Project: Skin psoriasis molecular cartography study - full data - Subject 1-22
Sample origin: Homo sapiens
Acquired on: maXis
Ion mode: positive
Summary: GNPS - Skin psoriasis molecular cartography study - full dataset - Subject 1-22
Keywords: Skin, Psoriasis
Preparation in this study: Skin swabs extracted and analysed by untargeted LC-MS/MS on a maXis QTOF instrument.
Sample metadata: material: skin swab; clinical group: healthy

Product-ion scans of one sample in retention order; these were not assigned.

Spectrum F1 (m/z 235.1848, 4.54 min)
mz: 86.0955,153.1152,200.1537,206.9833,218.1246
abundance: 1000,252,80,239,49

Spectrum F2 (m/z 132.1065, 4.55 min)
mz: 86.0965,88.0113,132.1031
abundance: 761,155,1000

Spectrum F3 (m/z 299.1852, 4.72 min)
mz: 85.1011,109.1033,123.0653,145.1303,147.0582,164.9892,211.0588,215.0183,221.0208,240.2324,281.1484,284.1203,284.2549,297.2474
abundance: 365,702,461,106,413,711,471,394,692,1000,442,433,385,500

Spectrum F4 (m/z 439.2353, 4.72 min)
mz: 113.0599,121.1030,144.0741,163.0340,171.1293,181.0878,211.0962,235.0601,254.8627,267.1155,290.1505,309.1027,313.2073,318.2844,329.2122,341.2436,343.9923,389.2206,394.0104,405.2468,416.9030,423.1681,437.2439,439.2365
abundance: 207,269,54,244,178,203,285,339,310,174,124,219,207,120,244,219,153,219,153,174,227,70,132,1000

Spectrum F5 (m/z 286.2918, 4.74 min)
mz: 95.0834,113.0486,183.1700,184.1724,184.2087,240.2305,241.2306,242.2436,245.0691,269.1459,286.2909
abundance: 40,40,42,31,46,1000,196,46,38,34,400

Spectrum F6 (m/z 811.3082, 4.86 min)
mz: 99.0794,150.0945,181.0471,221.1343,314.1930,322.9546,330.1545,339.1302,409.1625,409.1865,410.1867,411.1132,412.1667,421.2231,425.0384,425.1360,425.2309,426.1339,427.1334,427.6657,428.1884,449.9681,461.1470,515.2061,531.9794,549.3137,554.1715,586.2141,631.0725,651.2546,669.3770,671.1057,726.3052,756.3843,774.0148,809.4760
abundance: 190,83,54,82,103,59,65,100,95,74,113,60,47,76,51,1000,113,399,213,41,45,118,45,92,73,69,51,82,69,113,45,94,56,69,42,47

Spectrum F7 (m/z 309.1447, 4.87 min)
mz: 107.0513,115.0780,162.0659,163.0738,179.0886,180.0897,184.0771,229.0863,230.1235,235.0648,236.0776,246.1599,249.2191,270.1370,277.1372,309.1458
abundance: 551,162,308,205,244,175,214,47,231,73,261,205,137,355,188,1000

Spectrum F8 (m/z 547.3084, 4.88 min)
mz: 97.1017,157.0856,167.1030,183.0999,187.1544,189.1118,190.1146,192.0854,209.1472,213.1129,216.1332,217.1457,245.1393,249.1048,263.1219,279.1208,282.9089,285.1025,291.1919,319.1506,325.2216,341.1976,345.2288,349.1884,359.2064,375.2219,387.2032,447.1025,467.0584,473.2943,511.2983,514.2499,529.2891,544.3943,545.2614,545.3024
abundance: 288,313,186,288,153,153,271,191,220,1000,144,186,305,203,169,220,208,220,250,237,178,157,199,203,267,144,148,199,271,212,250,225,259,216,343,157

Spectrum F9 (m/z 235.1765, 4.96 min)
mz: 86.0953,125.0294,170.9622,194.9059,217.1088,219.1667,229.9917,235.1780
abundance: 316,30,33,27,36,17,47,1000

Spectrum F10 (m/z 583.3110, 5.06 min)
mz: 99.0431,111.0813,124.0829,153.0876,170.9490,179.1095,203.1239,209.0838,216.1474,225.1042,227.1252,241.0698,277.1328,287.1615,304.2861,325.2133,342.2523,359.1363,380.2086,380.9879,395.2130,409.2350,418.7787,421.1821,423.1957,427.2202,439.1953,469.9289,536.3068,545.3248,546.2414,561.0734,580.3885,581.2769,581.3301,583.3135
abundance: 104,61,88,82,121,96,41,104,61,76,53,85,61,90,69,68,52,82,79,74,94,76,60,55,55,57,39,50,52,77,77,101,88,74,60,1000

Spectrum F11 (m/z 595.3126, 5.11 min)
mz: 115.0738,167.9729,175.1341,179.0822,219.1014,229.0134,235.1530,248.0607,259.0802,263.0792,265.1331,279.1537,282.1370,325.1629,337.2747,340.8915,355.1161,390.2342,395.2955,399.1768,403.2217,404.2541,407.1965,409.1717,417.2213,421.1043,438.2177,479.2408,482.7154,485.0893,492.2596,556.2233,593.2099,593.2679,593.3244,595.3045
abundance: 158,246,180,165,158,70,121,210,265,136,198,96,125,103,129,66,81,147,70,118,114,191,121,147,118,239,151,107,92,66,147,136,132,132,177,1000

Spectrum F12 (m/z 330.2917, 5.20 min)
mz: 98.0600,177.0276,194.9885,211.2133,212.2087,228.2252,229.2336,237.0951,254.0871,257.2350,264.2675,293.2736,294.2786,295.2807,297.0218,312.2547,312.2846,313.2880,330.2964
abundance: 121,99,40,102,63,116,243,95,93,47,120,87,1000,300,140,66,127,207,190

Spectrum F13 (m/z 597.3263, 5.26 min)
mz: 88.0499,131.0853,171.1047,175.0333,182.1043,195.0562,195.0994,227.0566,230.0815,239.0584,249.1102,251.1027,254.1617,269.2631,291.0934,309.2076,351.1664,366.0995,368.2270,388.2477,398.0879,401.2606,401.6947,407.1343,409.2080,437.2169,437.3878,461.2862,487.9473,494.2963,508.1590,527.1205,532.3526,595.3392,595.3807,597.3246
abundance: 62,69,90,77,44,48,83,60,62,67,54,111,60,40,67,83,85,69,78,77,53,46,68,44,147,52,46,68,41,45,43,48,60,117,65,1000

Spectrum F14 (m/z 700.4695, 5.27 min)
mz: 101.0992,115.0779,133.0870,238.2548,249.1476,268.2679,269.1010,269.2719,286.2734,292.2338,293.2210,297.1143,298.0748,310.1691,327.0567,343.1694,367.0128,377.0483,383.0303,397.2263,405.9344,408.2523,421.0987,437.1922,441.2657,470.0645,497.2389,499.2663,511.2302,512.2834,519.7441,621.4301,645.4141,697.4246,698.4313,700.4597
abundance: 346,222,144,389,253,1000,132,408,751,140,179,191,195,214,156,234,152,144,249,140,198,195,132,257,171,191,265,140,195,167,148,140,163,564,436,257

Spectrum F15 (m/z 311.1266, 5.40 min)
mz: 85.1003,119.0870,177.1218,188.9310,197.0937,251.1286,253.0427,268.2716,304.9954,311.1263
abundance: 159,181,92,34,82,128,43,31,41,1000

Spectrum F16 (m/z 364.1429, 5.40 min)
mz: 243.0652,279.2834,290.1380,300.1658,308.3022,326.2990,327.2199,327.3113,330.2672,341.1287,344.3078,344.3951,345.8807,359.1474,362.3270
abundance: 141,144,118,256,226,144,69,233,134,144,131,39,200,423,1000

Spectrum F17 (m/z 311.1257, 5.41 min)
mz: 127.1492,142.9258,159.0094,199.0721,227.1621,235.1729,268.2589,269.1523,293.1792,309.3082,311.1292
abundance: 148,86,120,92,81,168,140,104,188,186,1000

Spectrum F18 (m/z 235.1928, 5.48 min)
mz: 86.0965,119.0472,161.1293,189.0842,216.0970,220.1452
abundance: 1000,270,163,243,160,40

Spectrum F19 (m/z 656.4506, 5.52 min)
mz: 131.1112,133.0853,134.0910,165.1312,171.1026,181.1188,184.0833,206.9523,233.0816,247.1513,249.1754,252.2585,255.1018,264.2839,282.2783,283.2880,284.2919,287.1799,291.2113,297.1640,300.2901,301.1409,301.3076,307.0907,317.2398,374.3350,416.2335,437.3031,450.3047,495.2777,515.0218,579.3152,611.2612,621.4616,641.3889,653.2725
abundance: 95,93,96,84,61,100,89,84,75,56,84,76,65,62,1000,135,107,81,59,48,961,79,87,73,61,54,56,50,84,56,50,67,62,93,56,59

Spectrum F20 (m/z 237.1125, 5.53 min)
mz: 86.0948,109.0893,119.0507,120.0478,125.0277,194.9388,212.9593,235.1814,235.2046
abundance: 414,359,1000,222,369,182,364,298,263

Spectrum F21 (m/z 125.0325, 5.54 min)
mz: 84.9626
abundance: 1000

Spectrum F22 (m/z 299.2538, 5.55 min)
mz: 139.1549,186.9939,219.1795,225.0423,239.2336,240.2419,252.2595,255.2030,256.1709,257.2471,263.2351,264.2732,265.1453,266.2483,268.2412,281.1631,282.1910,282.2333,282.2804,283.2800,283.3242,284.0376
abundance: 117,65,75,67,57,87,51,52,134,53,48,79,116,47,69,130,40,43,1000,434,36,64

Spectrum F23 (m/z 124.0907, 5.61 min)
mz: 84.9576
abundance: 1000

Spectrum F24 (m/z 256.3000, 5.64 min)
mz: 167.0874,196.1417,237.1592,237.2130,239.1970,240.2578,256.2968
abundance: 28,39,52,54,31,32,1000

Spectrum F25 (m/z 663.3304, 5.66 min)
mz: 96.9198,99.0832,131.0739,133.0868,164.0840,177.1209,178.1048,187.1401,191.1780,219.1202,227.1268,232.0864,244.1381,249.1040,260.1963,271.1073,276.2010,277.1696,295.1566,295.2145,299.1203,305.2133,315.1845,316.2143,333.1620,355.1692,357.1395,417.9483,429.0330,429.2440,455.2759,475.2375,500.3002,619.3762,625.4300,661.3896
abundance: 316,675,342,410,385,316,385,590,453,359,462,316,385,1000,504,590,393,436,299,436,410,427,487,427,393,376,308,359,316,444,359,368,487,521,393,538

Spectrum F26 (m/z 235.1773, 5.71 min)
mz: 85.0477,86.0949,87.1022,123.0763,154.0867,165.0659,194.0832,195.0929,210.9584,211.9499,216.9640,235.1784
abundance: 23,204,65,33,44,30,40,54,27,44,43,1000

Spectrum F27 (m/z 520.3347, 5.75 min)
mz: 99.9876,104.1036,151.1119,184.0730,199.1444,227.9374,243.0340,245.1514,251.1662,252.1332,257.1335,281.1192,282.2482,287.2006,317.1327,317.1725,357.1335,365.0063,365.1216,367.1734,387.1977,421.1945,483.3831,502.3287,517.2804,517.6724,518.0201,518.7906,520.3424
abundance: 127,135,117,358,169,94,99,107,120,83,109,73,107,104,125,107,86,135,117,78,125,179,57,94,57,94,55,31,1000

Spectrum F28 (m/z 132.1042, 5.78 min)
mz: 86.0940,121.9688,132.1021
abundance: 452,177,1000

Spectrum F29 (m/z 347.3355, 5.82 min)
mz: 106.0869,109.0315,121.1058,147.0793,199.0294,241.0547,241.1632,243.1999,270.1405,279.2132,280.3051,292.3007,310.3045,311.3182,328.3196,345.3483,347.3405
abundance: 225,123,225,197,156,238,217,291,107,143,258,258,299,176,1000,316,639

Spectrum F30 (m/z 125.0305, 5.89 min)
mz: 84.0414,84.9569,120.9781,125.0311
abundance: 207,941,363,1000

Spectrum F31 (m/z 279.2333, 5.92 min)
mz: 105.0781,109.0991,121.0339,140.9964,151.1451,163.1467,191.1021,196.8975,221.1741,237.1930,242.8573,243.2108,279.2353
abundance: 214,504,250,237,308,268,228,179,161,259,308,205,1000

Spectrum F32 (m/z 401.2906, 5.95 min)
mz: 97.1052,99.0389,143.0833,143.1051,165.0747,173.0974,231.1249,237.0652,296.2317,296.2962,296.7777,296.8279,297.2975,298.9131,299.0751,305.2121,313.2451,314.0611,327.1153,339.0441,339.1879,341.2067,343.0574,365.1771,366.2408,366.8307,373.9771,379.9856,381.1562,385.2517,386.1504,399.2126,399.3579,401.2860
abundance: 19,21,20,47,31,32,29,6,47,118,6,10,72,9,32,47,48,9,13,23,8,51,28,29,19,14,21,22,20,28,25,59,53,1000

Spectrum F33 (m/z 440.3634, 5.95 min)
mz: 131.0346,133.0859,149.0961,177.1095,178.1186,183.0623,189.1079,193.0763,213.1110,229.2151,241.1941,254.0793,271.1474,273.2450,283.1773,284.1851,313.2023,338.2888,355.1312,355.2400,395.2334,399.1861,400.2020,415.1859,423.3311,424.3412,425.3453,440.3620
abundance: 221,144,253,118,187,152,198,187,184,135,80,32,152,178,161,239,115,126,147,216,106,89,141,112,1000,411,115,365

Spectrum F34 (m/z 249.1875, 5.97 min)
mz: 101.0604,189.0762,193.1231
abundance: 676,1000,338

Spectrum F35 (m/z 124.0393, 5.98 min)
mz: 123.0928,123.8628,124.0379,124.0858
abundance: 86,36,329,1000

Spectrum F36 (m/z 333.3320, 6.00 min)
mz: 104.0627,119.0861,213.2395,233.1588,240.2684,291.2657,333.3364
abundance: 327,570,295,487,289,256,1000

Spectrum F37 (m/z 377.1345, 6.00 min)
mz: 95.0856,119.0490,155.1417,173.0978,173.1277,241.0747,259.1606,260.9120,275.2060,277.1302,281.0409,309.1432,310.1667,313.2029,375.2116,377.1359
abundance: 268,107,288,112,288,239,88,224,102,234,195,83,259,234,185,1000

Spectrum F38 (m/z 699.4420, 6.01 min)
mz: 141.0973,177.0111,177.1088,187.1205,206.1225,241.1167,283.1479,297.1479,325.2310,333.1376,338.2192,349.1675,353.2413,365.2183,369.3081,371.1971,393.0540,401.2245,453.2800,463.3220,481.4220,511.3492,511.8191,529.3474,552.3222,559.2092,568.0507,618.3644,645.3817,675.0264,680.4049,681.4421,684.4037,697.2609,697.4029,699.4401
abundance: 94,51,93,74,100,67,61,50,75,71,50,42,72,99,56,83,69,46,71,39,65,56,54,39,53,62,42,50,46,61,92,115,67,44,110,1000

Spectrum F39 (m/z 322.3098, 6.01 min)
mz: 195.1155,219.0405,228.1327,241.1890,262.2574,276.1123,322.3108
abundance: 218,196,171,193,218,75,1000

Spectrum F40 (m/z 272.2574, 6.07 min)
mz: 109.0974,115.0733,165.1297,172.0886,211.1983,213.1772,218.1992,241.1090,254.1393,255.2243,270.3107,272.2613
abundance: 108,92,80,42,83,66,36,92,28,37,50,1000
